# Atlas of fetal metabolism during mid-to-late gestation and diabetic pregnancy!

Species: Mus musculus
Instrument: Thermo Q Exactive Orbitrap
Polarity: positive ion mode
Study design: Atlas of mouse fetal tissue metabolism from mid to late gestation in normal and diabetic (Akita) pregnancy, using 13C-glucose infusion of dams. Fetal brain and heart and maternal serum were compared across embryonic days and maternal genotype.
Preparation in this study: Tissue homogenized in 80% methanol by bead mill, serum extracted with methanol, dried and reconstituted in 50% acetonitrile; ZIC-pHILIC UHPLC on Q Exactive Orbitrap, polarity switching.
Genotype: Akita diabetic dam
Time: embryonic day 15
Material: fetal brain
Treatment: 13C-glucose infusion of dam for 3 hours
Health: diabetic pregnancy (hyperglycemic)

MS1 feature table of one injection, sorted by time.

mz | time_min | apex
171.1199 | 25.41 | 7.2e3
409.2426 | 25.41 | 6.9e3
366.2089 | 25.47 | 4.9e3
171.1028 | 25.47 | 4.5e3
243.1943 | 25.47 | 3.9e3
194.1284 | 25.47 | 3.8e3
239.1279 | 25.53 | 5.3e3
304.2984 | 25.59 | 1.3e4
212.0516 | 25.59 | 9.9e3
91.0545 | 25.65 | 5.2e3
161.1167 | 25.65 | 4.3e3
141.1018 | 25.65 | 4.2e3
89.0712 | 25.65 | 3.6e3
385.1451 | 25.71 | 4.5e3
241.1436 | 25.71 | 4.0e3
218.1095 | 25.77 | 4.3e3
167.0811 | 25.77 | 3.9e3
306.2983 | 25.77 | 3.6e3
223.1681 | 25.83 | 5.0e3
155.1172 | 25.83 | 4.8e3
343.2040 | 25.83 | 4.4e3
226.1214 | 25.83 | 3.9e3
234.0893 | 25.83 | 3.8e3
212.0581 | 25.89 | 3.4e4
202.2157 | 25.89 | 2.2e4
171.1043 | 25.89 | 6.1e3
380.3350 | 25.89 | 4.1e3
199.0961 | 25.89 | 3.7e3
171.0872 | 25.95 | 1.1e4
214.2520 | 25.95 | 5.4e3
327.0762 | 25.95 | 5.2e3
280.1530 | 25.95 | 4.4e3
119.0854 | 25.95 | 3.8e3
324.1426 | 26.01 | 4.5e3
170.0807 | 26.01 | 4.2e3
211.0959 | 26.01 | 4.1e3
231.1581 | 26.01 | 4.0e3
492.9748 | 26.01 | 3.7e3
241.2154 | 26.01 | 3.7e3
240.1347 | 26.07 | 3.6e3
